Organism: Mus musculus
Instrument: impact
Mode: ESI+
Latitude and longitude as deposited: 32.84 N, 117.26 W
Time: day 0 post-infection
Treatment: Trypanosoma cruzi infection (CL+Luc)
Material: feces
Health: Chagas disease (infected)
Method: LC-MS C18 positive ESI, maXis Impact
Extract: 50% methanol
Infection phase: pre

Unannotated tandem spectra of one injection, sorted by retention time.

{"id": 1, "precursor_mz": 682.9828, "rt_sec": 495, "ions": {"87.0490": 20, "99.0855": 38, "103.0434": 46, "115.0800": 30, "117.0954": 94, "131.0743": 25, "175.1356": 100, "186.1266": 29, "205.1116": 36, "233.1778": 36, "313.1994": 23, "389.2527": 26, "477.2662": 27, "535.3195": 23, "593.3499": 34, "651.3881": 24, "679.4567": 77, "679.9598": 28}}

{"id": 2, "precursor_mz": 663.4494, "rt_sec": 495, "ions": {"87.0504": 34, "103.0422": 40, "115.0793": 31, "117.0955": 100, "157.1109": 32, "157.1235": 40, "161.0837": 26, "175.1367": 73, "186.1269": 37, "233.1761": 51, "331.2120": 28, "375.2064": 37, "389.2526": 42, "433.2433": 48, "447.2932": 39, "491.2781": 41, "549.3273": 56, "607.3664": 36}}

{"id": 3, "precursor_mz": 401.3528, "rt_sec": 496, "ions": {"81.0756": 8, "95.0911": 11, "97.0695": 62, "107.0902": 7, "109.0695": 100, "109.1059": 10, "121.1052": 10, "123.0852": 21, "133.1053": 7, "135.1212": 10, "147.1205": 7, "149.1371": 8, "159.1211": 8, "161.1364": 8, "177.1310": 8, "299.2393": 12, "365.3226": 7, "383.3330": 21}}

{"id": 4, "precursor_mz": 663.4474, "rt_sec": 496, "ions": {"99.0879": 27, "103.0432": 29, "115.0803": 29, "117.0953": 86, "157.1102": 46, "175.1372": 100, "233.1803": 60, "313.1937": 25, "331.2138": 38, "375.1991": 35, "389.2527": 50, "433.2427": 45, "447.2955": 37, "491.2827": 52, "549.3220": 47, "607.3677": 39, "634.4399": 28, "660.4476": 25}}

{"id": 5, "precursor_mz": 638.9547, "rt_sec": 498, "ions": {"87.0492": 24, "99.0855": 23, "115.0790": 30, "117.0586": 26, "117.0958": 100, "157.1255": 26, "175.1367": 88, "186.1276": 35, "233.1769": 52, "313.2003": 24, "389.2527": 30, "447.2539": 48, "447.2911": 35, "505.2982": 38, "505.3370": 28, "563.3423": 45, "612.4180": 26, "621.3874": 26}}

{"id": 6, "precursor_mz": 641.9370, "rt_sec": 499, "ions": {"115.0796": 22, "117.0591": 19, "117.0958": 100, "157.1079": 28, "157.1258": 27, "175.1375": 72, "186.1285": 22, "233.1768": 21, "313.2006": 32, "331.1748": 24, "389.2211": 40, "389.2535": 45, "447.2605": 46, "505.3041": 33, "563.3406": 36, "612.4157": 39, "612.9232": 23, "621.3779": 20}}

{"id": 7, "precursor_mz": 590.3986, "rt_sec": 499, "ions": {"87.0502": 15, "99.0862": 20, "117.0954": 62, "175.1376": 46, "247.0368": 24, "332.1837": 19, "387.2361": 15, "389.2523": 31, "403.2365": 15, "443.2595": 18, "447.2921": 40, "461.2777": 17, "506.3351": 19, "554.3756": 100, "554.8760": 53, "567.3709": 23, "588.3452": 19}}

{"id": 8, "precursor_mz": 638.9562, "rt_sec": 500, "ions": {"99.0855": 32, "108.0906": 29, "115.0793": 39, "117.0951": 100, "157.1265": 44, "175.1354": 81, "186.1279": 26, "233.1785": 61, "389.2211": 30, "389.2519": 26, "447.2540": 48, "447.2935": 39, "505.2864": 28, "564.3453": 25, "612.4146": 52, "612.9151": 27, "621.3768": 25, "635.4144": 31}}

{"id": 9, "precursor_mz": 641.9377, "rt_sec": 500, "ions": {"99.0859": 27, "117.0597": 28, "117.0952": 100, "157.1087": 22, "157.1281": 25, "175.1371": 70, "313.2006": 23, "331.2101": 21, "389.2169": 35, "389.2468": 32, "447.2650": 37, "447.2916": 35, "505.2984": 23, "563.3385": 35, "563.3718": 26, "612.4200": 40, "612.9120": 26, "621.3859": 48}}

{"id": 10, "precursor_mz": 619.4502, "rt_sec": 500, "ions": {"87.0489": 71, "99.0842": 95, "108.0903": 58, "115.0799": 50, "117.0946": 100, "157.1277": 78, "175.1356": 74, "233.1779": 75, "389.2514": 29, "465.2690": 27, "540.0129": 60, "583.3934": 45, "583.8948": 46, "607.4125": 26, "616.0668": 28, "617.4031": 32}}

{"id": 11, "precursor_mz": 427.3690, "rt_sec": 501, "ions": {"69.0759": 5, "83.0922": 5, "121.1044": 4, "137.0998": 5, "149.1008": 15, "163.1173": 11, "165.0950": 100, "166.0983": 12, "173.1007": 3, "175.1155": 4, "177.0959": 11, "179.1129": 4, "191.1098": 10, "203.1100": 8, "205.1255": 15, "215.1455": 4, "219.1407": 4, "231.1433": 5}}

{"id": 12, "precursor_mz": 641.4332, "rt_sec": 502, "ions": {"81.0365": 26, "117.0588": 46, "117.0947": 100, "133.0903": 30, "175.1376": 77, "233.1778": 43, "313.1985": 41, "389.2184": 65, "389.2534": 40, "447.2618": 52, "505.2990": 34, "526.1877": 28, "563.3376": 37, "563.3795": 34, "582.2467": 57, "612.4147": 47, "612.9195": 31, "621.3829": 39}}

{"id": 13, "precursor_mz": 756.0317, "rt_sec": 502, "ions": {"99.0848": 29, "103.0443": 23, "108.0911": 20, "115.0798": 25, "117.0950": 100, "133.0915": 18, "157.1098": 26, "157.1245": 29, "175.1367": 78, "186.1283": 18, "233.1767": 43, "389.2545": 21, "447.2910": 18, "565.3201": 19, "623.3563": 19, "681.4130": 23, "739.4473": 19, "752.5057": 39}}

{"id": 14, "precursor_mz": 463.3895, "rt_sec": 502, "ions": {"97.1076": 5, "149.1009": 9, "163.1151": 9, "165.0953": 100, "166.0993": 8, "177.0941": 15, "179.1123": 4, "191.1107": 11, "203.1108": 8, "203.1473": 4, "205.1257": 21, "219.1413": 8, "231.1404": 6, "275.2071": 4, "345.2810": 6, "399.3269": 4, "427.3603": 23, "428.3630": 8}}

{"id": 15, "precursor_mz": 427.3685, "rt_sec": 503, "ions": {"69.0768": 5, "83.0896": 5, "109.1044": 4, "121.1084": 6, "135.0831": 8, "135.1212": 5, "137.1002": 6, "149.1008": 16, "163.1161": 15, "165.0950": 100, "166.0990": 13, "177.0930": 13, "179.1157": 4, "189.0946": 5, "191.1108": 9, "203.1080": 5, "205.1267": 21, "219.1405": 5}}

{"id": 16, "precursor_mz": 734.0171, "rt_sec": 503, "ions": {"87.0497": 26, "99.0863": 24, "103.0434": 25, "115.0789": 33, "117.0961": 100, "157.1067": 21, "157.1276": 30, "175.1362": 71, "186.1278": 22, "191.0954": 20, "233.1780": 44, "389.2557": 33, "447.2949": 30, "505.3358": 20, "521.2947": 21, "637.3800": 23, "695.4230": 27, "730.4954": 40}}

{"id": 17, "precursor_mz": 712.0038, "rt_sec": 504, "ions": {"87.0493": 17, "99.0848": 20, "103.0444": 17, "108.0897": 20, "115.0801": 20, "117.0948": 100, "157.1068": 28, "157.1269": 23, "175.1369": 62, "186.1276": 27, "233.1793": 45, "419.2265": 19, "447.2884": 16, "477.2664": 18, "535.3118": 18, "593.3569": 16, "651.3947": 21, "709.4412": 17}}

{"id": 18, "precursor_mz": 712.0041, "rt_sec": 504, "ions": {"99.0848": 28, "103.0431": 24, "108.0914": 26, "115.0796": 25, "117.0952": 100, "157.1275": 24, "175.1366": 81, "205.1124": 20, "233.1788": 41, "313.2035": 18, "389.2527": 21, "419.2287": 16, "447.2944": 17, "505.3328": 18, "535.3129": 17, "593.3498": 23, "651.3957": 21, "709.4332": 24}}

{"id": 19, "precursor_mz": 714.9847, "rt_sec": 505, "ions": {"117.0950": 100, "157.1257": 32, "175.1358": 73, "186.1285": 41, "205.1089": 27, "233.1778": 43, "313.2011": 37, "331.2092": 30, "361.1861": 34, "389.2489": 27, "419.2245": 39, "447.2931": 54, "477.2670": 47, "535.3070": 34, "593.3530": 42, "651.3932": 67, "652.3993": 24, "709.4380": 54}}

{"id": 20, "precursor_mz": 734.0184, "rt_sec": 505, "ions": {"87.0488": 32, "99.0850": 27, "103.0441": 25, "115.0802": 21, "117.0952": 100, "157.1088": 32, "157.1255": 26, "175.1372": 71, "186.1283": 17, "233.1772": 35, "389.2517": 26, "447.2947": 29, "463.2539": 22, "521.2960": 20, "695.4150": 28, "729.9860": 23, "730.4913": 67, "730.9940": 45}}

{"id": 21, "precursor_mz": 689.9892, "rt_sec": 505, "ions": {"87.0495": 18, "99.0854": 27, "103.0431": 32, "108.0896": 33, "115.0797": 30, "117.0957": 80, "157.1259": 27, "175.1367": 100, "186.1284": 29, "233.1784": 65, "255.1609": 18, "331.2093": 20, "375.2005": 22, "433.2461": 25, "491.2863": 25, "549.3243": 28, "607.3629": 31, "665.4083": 31}}

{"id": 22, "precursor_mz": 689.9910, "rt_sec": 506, "ions": {"87.0505": 21, "103.0441": 33, "108.0914": 20, "115.0793": 25, "117.0961": 100, "157.1071": 24, "157.1259": 32, "175.1378": 66, "233.1775": 39, "291.2196": 22, "375.2003": 22, "389.2552": 32, "433.2436": 23, "447.2968": 25, "491.2838": 32, "549.3248": 24, "607.3710": 22, "665.4036": 26}}

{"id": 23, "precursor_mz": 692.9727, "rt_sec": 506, "ions": {"87.0483": 30, "99.0847": 45, "103.0439": 38, "117.0959": 96, "157.1107": 57, "175.1371": 100, "186.1269": 34, "233.1787": 54, "331.2112": 37, "375.2001": 46, "389.2584": 44, "433.2415": 65, "447.2956": 46, "491.2822": 46, "505.3354": 38, "549.3303": 34, "607.3633": 41, "665.4114": 55}}

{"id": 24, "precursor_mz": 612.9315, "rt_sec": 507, "ions": {"115.0797": 17, "117.0954": 98, "133.0920": 23, "157.1073": 22, "157.1261": 21, "175.1373": 58, "177.1158": 24, "186.1291": 21, "233.1777": 26, "313.1987": 23, "331.2098": 39, "371.2431": 20, "389.2533": 88, "445.2774": 16, "447.2935": 100, "505.3357": 49, "506.3367": 23, "563.3731": 42}}

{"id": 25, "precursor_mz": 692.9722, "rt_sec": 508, "ions": {"99.0860": 37, "108.0915": 37, "117.0962": 100, "133.0896": 30, "157.1098": 31, "157.1272": 47, "175.1369": 90, "186.1282": 33, "233.1785": 53, "375.2053": 30, "389.2531": 28, "433.2430": 36, "447.2959": 41, "491.2859": 38, "549.3293": 25, "563.3782": 25, "607.3695": 34, "665.4144": 29}}

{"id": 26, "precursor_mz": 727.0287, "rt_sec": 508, "ions": {"87.0487": 17, "99.0856": 24, "108.0907": 21, "115.0808": 35, "117.0955": 100, "131.0735": 19, "157.1049": 18, "157.1277": 40, "175.1366": 49, "177.1150": 26, "233.1774": 42, "313.1999": 16, "389.2477": 17, "391.2327": 18, "563.3798": 16, "565.3630": 17, "623.4001": 19, "681.4346": 16}}

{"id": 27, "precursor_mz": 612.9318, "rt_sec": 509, "ions": {"99.0842": 35, "115.0810": 41, "117.0956": 100, "133.0897": 26, "175.1370": 90, "233.1759": 50, "313.2009": 34, "331.2129": 46, "371.2425": 29, "389.2520": 98, "390.2558": 32, "429.2865": 28, "447.2946": 86, "448.2971": 31, "503.3144": 30, "505.3368": 100, "563.3763": 45, "611.4031": 70}}

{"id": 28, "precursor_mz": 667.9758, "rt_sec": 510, "ions": {"99.0849": 18, "108.0905": 15, "115.0804": 17, "117.0594": 25, "117.0950": 100, "133.0920": 15, "157.1252": 27, "175.1374": 56, "186.1253": 19, "233.1770": 28, "331.2154": 15, "389.2176": 21, "447.2556": 30, "505.2982": 20, "563.3445": 25, "641.4449": 16, "664.7656": 27, "665.4472": 24}}

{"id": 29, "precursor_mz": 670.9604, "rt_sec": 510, "ions": {"99.0856": 24, "117.0595": 36, "117.0959": 100, "133.0893": 20, "157.1099": 22, "157.1255": 28, "175.1368": 75, "186.1275": 31, "233.1784": 31, "313.2008": 22, "371.2427": 18, "389.2200": 30, "447.2619": 45, "447.2971": 32, "505.3015": 38, "563.3484": 34, "621.3796": 36, "641.4363": 22}}

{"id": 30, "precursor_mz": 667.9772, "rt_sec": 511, "ions": {"108.0900": 29, "115.0806": 31, "117.0599": 49, "117.0956": 100, "157.1249": 42, "175.1372": 97, "233.1776": 44, "313.2024": 34, "389.2159": 40, "389.2534": 34, "447.2581": 57, "447.2928": 41, "505.3016": 42, "563.3490": 30, "621.3846": 39, "664.7612": 72, "665.1001": 82, "665.4308": 56}}

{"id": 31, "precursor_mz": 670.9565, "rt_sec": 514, "ions": {"87.0494": 23, "115.0807": 41, "117.0956": 100, "157.1077": 46, "157.1255": 44, "175.1370": 90, "186.1239": 22, "233.1776": 30, "331.2129": 33, "389.2222": 27, "389.2520": 51, "447.2608": 29, "447.2914": 34, "505.3055": 29, "563.3432": 24, "563.3707": 29, "621.3791": 33, "669.4268": 25}}

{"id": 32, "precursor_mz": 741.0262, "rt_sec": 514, "ions": {"87.0490": 22, "99.0853": 27, "103.0444": 28, "108.0907": 23, "115.0800": 39, "117.0957": 100, "157.1077": 27, "157.1265": 29, "175.1369": 75, "186.1281": 23, "233.1784": 48, "389.2510": 26, "419.2255": 20, "447.2933": 30, "477.2687": 22, "505.3357": 25, "651.3997": 26, "709.4371": 26}}

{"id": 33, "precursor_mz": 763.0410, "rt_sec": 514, "ions": {"87.0499": 23, "99.0862": 26, "108.0906": 21, "115.0797": 39, "117.0959": 95, "157.1086": 25, "157.1251": 39, "175.1377": 100, "186.1296": 23, "233.1783": 47, "331.2099": 22, "405.2117": 20, "447.2924": 22, "579.3362": 30, "637.3799": 23, "695.4218": 30, "753.4613": 38, "759.5142": 26}}

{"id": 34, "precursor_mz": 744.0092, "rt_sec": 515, "ions": {"99.0849": 38, "103.0447": 31, "117.0956": 100, "157.1078": 29, "157.1277": 41, "175.1366": 80, "186.1283": 49, "233.1777": 44, "313.2001": 25, "331.2101": 27, "389.2540": 55, "419.2282": 28, "447.2888": 45, "505.3342": 32, "535.3105": 35, "593.3512": 34, "651.3962": 34, "709.4378": 34}}

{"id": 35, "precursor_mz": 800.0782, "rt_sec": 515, "ions": {"99.0854": 30, "108.0901": 20, "115.0796": 27, "117.0957": 100, "133.0892": 30, "157.1081": 26, "157.1277": 35, "173.1037": 18, "175.1363": 82, "177.1144": 17, "186.1282": 22, "233.1790": 46, "291.2211": 17, "389.2529": 20, "447.2939": 22, "653.4081": 22, "711.4462": 21, "769.4891": 22}}

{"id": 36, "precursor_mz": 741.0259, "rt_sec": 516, "ions": {"87.0496": 16, "99.0857": 22, "103.0439": 18, "115.0800": 30, "117.0956": 100, "157.1243": 27, "175.1371": 71, "186.1290": 24, "205.1106": 16, "233.1785": 27, "389.2529": 27, "419.2287": 18, "447.2951": 26, "505.3403": 21, "535.3095": 20, "651.4002": 21, "709.4366": 17, "737.5073": 18}}

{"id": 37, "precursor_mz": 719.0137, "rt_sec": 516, "ions": {"87.0497": 26, "99.0855": 27, "103.0433": 34, "108.0903": 29, "115.0789": 26, "117.0956": 100, "157.1279": 31, "161.0863": 22, "175.1361": 99, "186.1288": 22, "233.1789": 41, "375.2025": 22, "389.2534": 39, "447.2958": 35, "491.2805": 23, "549.3247": 30, "563.3726": 20, "607.3680": 34}}

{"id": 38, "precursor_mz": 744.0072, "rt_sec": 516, "ions": {"87.0487": 19, "99.0854": 23, "103.0444": 24, "117.0960": 100, "157.1272": 28, "175.1370": 60, "233.1788": 41, "313.2031": 21, "361.1870": 20, "389.2545": 49, "447.2924": 48, "477.2694": 31, "505.3379": 32, "535.3171": 31, "563.3804": 22, "593.3513": 36, "651.3942": 39, "709.4363": 43}}

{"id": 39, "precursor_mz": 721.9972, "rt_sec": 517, "ions": {"87.0501": 25, "99.0848": 23, "103.0438": 41, "115.0806": 25, "117.0957": 100, "157.1093": 30, "157.1254": 28, "175.1377": 81, "186.1281": 30, "233.1771": 35, "331.2148": 27, "389.2504": 45, "433.2447": 46, "447.2943": 24, "491.2823": 28, "505.3355": 29, "549.3270": 34, "607.3682": 37}}

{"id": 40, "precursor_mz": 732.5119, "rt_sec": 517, "ions": {"87.0503": 19, "99.0848": 22, "115.0798": 39, "117.0956": 100, "157.1097": 16, "157.1258": 31, "175.1370": 56, "186.1285": 25, "205.1102": 20, "233.1781": 40, "389.2536": 18, "477.2644": 18, "505.3429": 17, "593.3508": 18, "651.3934": 17, "709.4344": 19, "729.4796": 39, "729.9770": 19}}

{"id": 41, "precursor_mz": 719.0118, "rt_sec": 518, "ions": {"87.0499": 21, "99.0847": 20, "103.0448": 29, "108.0910": 23, "117.0951": 100, "157.1256": 45, "161.0848": 21, "175.1374": 75, "186.1302": 29, "233.1787": 31, "313.2034": 19, "375.2041": 21, "389.2502": 26, "447.2928": 22, "491.2877": 23, "549.3234": 26, "607.3660": 21, "665.4094": 21}}

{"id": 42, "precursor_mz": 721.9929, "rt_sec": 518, "ions": {"99.0862": 39, "103.0441": 37, "115.0809": 48, "117.0956": 100, "157.1082": 24, "157.1268": 31, "175.1367": 78, "186.1285": 34, "233.1783": 41, "389.2530": 44, "433.2419": 24, "447.2961": 48, "491.2845": 40, "505.3388": 25, "549.3265": 32, "563.3777": 28, "607.3622": 33, "665.4072": 25}}

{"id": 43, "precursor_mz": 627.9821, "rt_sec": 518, "ions": {"87.0498": 27, "99.0853": 25, "115.0794": 19, "117.0959": 100, "133.0907": 19, "157.1257": 29, "175.1362": 59, "233.1776": 32, "313.2018": 29, "331.2106": 22, "389.2537": 59, "447.2927": 49, "448.3025": 20, "505.3362": 40, "563.3787": 33, "621.4210": 24, "625.3957": 20, "625.7320": 22}}

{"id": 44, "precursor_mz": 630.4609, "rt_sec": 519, "ions": {"87.0499": 23, "99.0857": 33, "115.0802": 35, "117.0964": 100, "157.1080": 30, "157.1252": 29, "175.1372": 65, "233.1778": 55, "313.1989": 25, "331.2106": 28, "389.2495": 78, "390.2601": 23, "447.2918": 70, "448.2971": 25, "505.3381": 54, "506.3435": 21, "563.3751": 44, "621.4237": 42}}

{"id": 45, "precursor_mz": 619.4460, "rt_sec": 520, "ions": {"87.0497": 27, "89.0648": 24, "99.0856": 37, "115.0810": 28, "117.0959": 100, "133.0889": 38, "175.1372": 59, "233.1796": 19, "313.2037": 22, "331.2089": 20, "389.2528": 39, "447.2943": 42, "481.2646": 24, "505.3416": 33, "539.3040": 20, "540.0049": 28, "563.3750": 26, "597.3464": 26}}

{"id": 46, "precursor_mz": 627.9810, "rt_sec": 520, "ions": {"87.0479": 26, "99.0866": 25, "108.0912": 20, "115.0799": 21, "117.0956": 100, "157.1266": 30, "175.1361": 69, "177.1163": 15, "233.1801": 28, "313.2016": 18, "331.2133": 24, "389.2571": 49, "447.2940": 66, "505.3371": 47, "563.3778": 32, "583.3322": 16, "621.4222": 20, "625.3938": 18}}

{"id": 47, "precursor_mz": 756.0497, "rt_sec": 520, "ions": {"87.0498": 30, "99.0860": 25, "108.0910": 19, "115.0802": 23, "117.0962": 90, "157.1262": 30, "175.1374": 100, "177.1181": 21, "186.1286": 17, "233.1786": 42, "389.2564": 16, "447.2941": 30, "449.2756": 15, "505.3362": 20, "565.3593": 17, "623.3972": 28, "681.4424": 23, "739.4835": 21}}

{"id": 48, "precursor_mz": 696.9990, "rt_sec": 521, "ions": {"99.0854": 36, "115.0800": 31, "117.0585": 37, "117.0953": 100, "133.0900": 44, "157.1085": 30, "157.1268": 52, "175.1373": 93, "186.1273": 26, "233.1774": 48, "389.2177": 30, "389.2508": 39, "447.2578": 34, "447.2916": 36, "505.3033": 36, "563.3455": 29, "621.3878": 26, "670.4634": 24}}

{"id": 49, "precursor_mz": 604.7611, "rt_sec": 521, "ions": {"87.0495": 29, "99.0855": 31, "115.0795": 30, "117.0951": 98, "133.0916": 52, "175.1375": 55, "177.1165": 27, "233.1776": 42, "313.2015": 29, "331.2106": 28, "371.2375": 25, "389.2538": 100, "437.2372": 37, "447.2955": 76, "495.2798": 44, "505.3383": 63, "553.3230": 38, "563.3779": 28}}

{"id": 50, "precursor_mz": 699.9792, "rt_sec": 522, "ions": {"115.0792": 34, "117.0590": 44, "117.0949": 100, "157.1074": 56, "175.1371": 87, "186.1262": 30, "233.1792": 46, "331.1995": 27, "389.2157": 33, "389.2523": 44, "447.2596": 34, "447.2959": 44, "505.3014": 36, "505.3344": 32, "563.3414": 44, "621.3800": 30, "670.4637": 32, "679.4210": 48}}

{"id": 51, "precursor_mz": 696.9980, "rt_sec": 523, "ions": {"99.0840": 23, "117.0586": 33, "117.0956": 95, "157.1089": 27, "157.1272": 38, "175.1010": 21, "175.1371": 100, "186.1246": 24, "233.1776": 43, "313.2030": 24, "389.2202": 31, "389.2494": 31, "447.2533": 25, "447.2932": 32, "505.2997": 38, "563.3417": 32, "621.3831": 36, "679.4253": 38}}

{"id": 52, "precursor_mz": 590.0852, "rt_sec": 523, "ions": {"87.0480": 32, "117.0954": 100, "133.0907": 35, "157.1272": 26, "175.1366": 61, "177.1165": 27, "233.1781": 38, "313.2036": 26, "331.2163": 34, "371.2418": 34, "389.2544": 87, "393.2105": 45, "447.2943": 80, "451.2501": 27, "505.3369": 51, "509.2960": 42, "563.3802": 36, "567.3350": 54}}

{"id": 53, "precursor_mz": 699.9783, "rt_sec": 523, "ions": {"99.0850": 40, "115.0787": 44, "117.0596": 34, "117.0962": 100, "157.1260": 56, "175.1371": 74, "186.1263": 32, "233.1771": 51, "331.2117": 37, "389.2179": 46, "389.2506": 62, "447.2618": 54, "447.2912": 56, "505.3002": 45, "505.3257": 43, "563.3428": 45, "621.3879": 47, "679.4276": 32}}

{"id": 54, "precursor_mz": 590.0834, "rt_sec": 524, "ions": {"115.0799": 24, "117.0965": 85, "133.0896": 34, "144.0833": 28, "175.1360": 58, "177.1175": 26, "313.2040": 43, "331.2130": 53, "371.2423": 31, "389.2540": 85, "393.2109": 54, "447.2927": 100, "448.3004": 27, "451.2559": 26, "505.3376": 63, "509.2932": 30, "563.3755": 25, "567.3398": 43}}

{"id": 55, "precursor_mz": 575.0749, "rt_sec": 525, "ions": {"89.0638": 29, "99.0861": 40, "115.0794": 32, "117.0959": 55, "133.0909": 31, "157.1085": 41, "175.1365": 73, "313.2018": 37, "331.2107": 37, "349.1833": 31, "371.2386": 55, "389.2511": 100, "407.2271": 32, "429.2837": 27, "447.2907": 72, "505.3355": 74, "523.3087": 30, "563.3662": 43}}

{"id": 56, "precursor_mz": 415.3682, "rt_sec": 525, "ions": {"95.0898": 3, "123.0876": 4, "151.0797": 100, "152.0814": 11, "177.0940": 8, "191.1100": 22, "192.1130": 5, "235.0941": 3, "291.1583": 3, "413.3206": 3}}

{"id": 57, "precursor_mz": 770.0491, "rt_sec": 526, "ions": {"87.0485": 26, "99.0848": 31, "103.0433": 30, "115.0803": 35, "117.0957": 100, "157.1105": 20, "157.1266": 49, "175.1373": 73, "186.1290": 33, "233.1777": 35, "331.2136": 21, "389.2521": 30, "447.2929": 27, "535.3135": 20, "593.3528": 28, "651.3956": 27, "709.4375": 28, "767.4805": 32}}

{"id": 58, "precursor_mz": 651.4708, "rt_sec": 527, "ions": {"87.0491": 51, "89.0660": 46, "99.0857": 33, "115.0814": 33, "117.0959": 84, "133.0904": 100, "157.1256": 46, "166.0966": 32, "175.1359": 97, "177.1162": 56, "233.1777": 53, "389.2539": 35, "419.2545": 35, "447.2941": 26, "648.4269": 42, "648.9300": 34, "649.4259": 68, "649.7492": 54}}

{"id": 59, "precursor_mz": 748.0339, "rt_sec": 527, "ions": {"87.0496": 26, "99.0862": 32, "108.0901": 26, "115.0797": 29, "117.0957": 100, "157.1260": 52, "175.1374": 77, "186.1276": 27, "233.1788": 53, "389.2538": 36, "433.2442": 34, "447.2953": 33, "491.2841": 31, "607.3690": 26, "665.4053": 32, "744.8491": 65, "745.1796": 69, "745.5140": 62}}

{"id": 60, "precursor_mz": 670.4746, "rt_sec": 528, "ions": {"99.0855": 21, "117.0957": 100, "133.0900": 19, "157.1085": 29, "157.1268": 30, "175.1373": 63, "186.1285": 35, "233.1793": 28, "313.2023": 29, "331.2086": 27, "389.2526": 62, "390.2580": 21, "447.2938": 82, "448.2987": 20, "503.3177": 16, "505.3347": 65, "563.3801": 46, "621.4203": 47}}

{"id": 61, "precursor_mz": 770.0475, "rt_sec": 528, "ions": {"87.0498": 25, "99.0856": 26, "115.0800": 38, "117.0962": 100, "133.0910": 18, "157.1109": 22, "157.1255": 38, "175.1371": 75, "186.1297": 26, "233.1787": 47, "447.2957": 19, "505.3370": 20, "651.3920": 25, "709.4393": 23, "766.5168": 62, "767.0266": 41, "767.4774": 27, "768.4771": 21}}

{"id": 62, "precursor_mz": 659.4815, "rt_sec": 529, "ions": {"87.0489": 20, "99.0856": 26, "108.0910": 43, "115.0805": 21, "117.0959": 86, "157.1266": 42, "175.1368": 100, "233.1774": 32, "331.2094": 26, "389.2531": 61, "447.2941": 69, "448.2968": 27, "503.3185": 16, "505.3399": 61, "506.3411": 19, "563.3764": 46, "564.3821": 21, "621.4189": 40}}

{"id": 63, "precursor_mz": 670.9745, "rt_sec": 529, "ions": {"117.0958": 84, "157.1085": 27, "157.1264": 31, "175.1359": 50, "186.1285": 23, "233.1781": 30, "313.2017": 23, "331.2119": 35, "371.2411": 27, "389.2545": 86, "447.2943": 100, "448.2993": 19, "505.3362": 73, "506.3384": 23, "563.3770": 54, "564.3821": 19, "621.4202": 51, "669.4384": 51}}

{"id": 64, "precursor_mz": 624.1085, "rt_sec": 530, "ions": {"87.0496": 13, "89.0647": 15, "99.0853": 13, "115.0795": 11, "117.0955": 39, "133.0902": 23, "157.1270": 11, "175.1373": 29, "177.1171": 11, "233.1777": 13, "389.2541": 20, "447.2914": 14, "491.3159": 10, "505.3363": 12, "540.0045": 11, "563.3761": 11, "611.3650": 16, "622.0289": 100}}

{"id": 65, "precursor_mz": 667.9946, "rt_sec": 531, "ions": {"99.0843": 21, "108.0902": 25, "115.0801": 24, "117.0958": 100, "157.1087": 28, "157.1230": 20, "175.1371": 90, "186.1286": 38, "233.1786": 40, "313.2001": 30, "331.2127": 28, "389.2547": 69, "447.2955": 79, "505.3346": 58, "506.3405": 22, "563.3770": 49, "621.4200": 42, "664.4258": 23}}

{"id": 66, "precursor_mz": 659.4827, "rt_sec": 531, "ions": {"87.0493": 30, "99.0857": 33, "108.0911": 28, "115.0801": 35, "117.0958": 100, "133.0910": 19, "157.1093": 16, "157.1268": 31, "175.1364": 74, "233.1804": 42, "313.2019": 22, "331.2119": 29, "389.2528": 63, "447.2937": 48, "448.2961": 20, "505.3359": 54, "563.3790": 41, "621.4216": 33}}

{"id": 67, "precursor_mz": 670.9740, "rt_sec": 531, "ions": {"99.0850": 27, "117.0954": 77, "157.1065": 26, "175.1369": 75, "186.1278": 32, "233.1786": 43, "313.2028": 29, "331.2104": 51, "389.2523": 98, "390.2545": 24, "447.2956": 100, "448.2980": 23, "505.3340": 72, "506.3387": 25, "563.3786": 73, "621.4194": 48, "622.4212": 22, "669.4418": 44}}

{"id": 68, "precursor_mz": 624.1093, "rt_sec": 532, "ions": {"115.0809": 14, "117.0965": 50, "133.0906": 21, "157.1281": 12, "175.1368": 30, "233.1782": 16, "313.1991": 12, "331.2119": 13, "389.2533": 24, "437.2391": 27, "447.2936": 25, "495.2802": 11, "505.3339": 20, "540.0079": 13, "563.3772": 14, "611.3640": 24, "621.4194": 12, "622.0288": 100}}

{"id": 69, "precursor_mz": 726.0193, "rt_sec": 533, "ions": {"99.0851": 23, "108.0909": 21, "115.0799": 30, "117.0592": 23, "117.0959": 100, "137.1110": 18, "157.1265": 34, "175.1369": 70, "233.1799": 37, "389.2215": 17, "389.2532": 27, "447.2575": 31, "447.2936": 32, "505.3032": 24, "505.3331": 26, "563.3413": 23, "621.3880": 26, "679.4306": 20}}

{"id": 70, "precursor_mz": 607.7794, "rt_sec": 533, "ions": {"87.0496": 25, "115.0803": 26, "117.0955": 100, "133.0899": 51, "157.1272": 30, "175.1370": 85, "177.1170": 35, "233.1780": 30, "313.2025": 26, "371.2347": 31, "389.2536": 71, "393.2107": 50, "447.2928": 74, "451.2510": 33, "505.3372": 76, "509.2937": 24, "563.3729": 38, "567.3363": 30}}

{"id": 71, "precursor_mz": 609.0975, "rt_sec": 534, "ions": {"87.0502": 40, "89.0655": 34, "99.0858": 33, "115.0799": 34, "117.0950": 100, "133.0907": 59, "175.1383": 68, "177.1166": 31, "233.1799": 35, "313.2020": 36, "331.2126": 32, "389.2546": 91, "393.2118": 46, "447.2950": 92, "498.3173": 30, "505.3387": 63, "563.3778": 48, "567.3392": 34}}

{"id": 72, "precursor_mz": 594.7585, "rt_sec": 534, "ions": {"87.0498": 37, "89.0658": 33, "99.0857": 33, "115.0796": 25, "117.0953": 100, "133.0909": 36, "157.1272": 26, "175.1378": 82, "177.1171": 23, "331.2112": 26, "349.1835": 31, "389.2520": 47, "447.2914": 75, "448.2994": 24, "465.2697": 28, "505.3282": 53, "563.3762": 28, "581.3506": 41}}

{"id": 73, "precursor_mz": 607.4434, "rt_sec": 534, "ions": {"99.0861": 33, "117.0957": 88, "133.0897": 41, "175.1372": 82, "177.1169": 32, "233.1793": 31, "331.2142": 31, "371.2405": 31, "389.2546": 71, "393.2114": 56, "447.2966": 100, "448.2961": 28, "451.2544": 29, "505.3377": 54, "509.2953": 34, "563.3793": 35, "567.3373": 39, "605.3928": 31}}

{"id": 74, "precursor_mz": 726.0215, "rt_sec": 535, "ions": {"99.0863": 27, "108.0918": 34, "115.0797": 44, "117.0956": 100, "133.0906": 16, "157.1268": 40, "175.1372": 79, "186.1283": 17, "233.1783": 43, "389.2490": 27, "447.2600": 18, "447.2956": 36, "505.3126": 31, "563.3461": 24, "621.3900": 20, "674.4370": 18, "722.4955": 58, "722.9988": 39}}
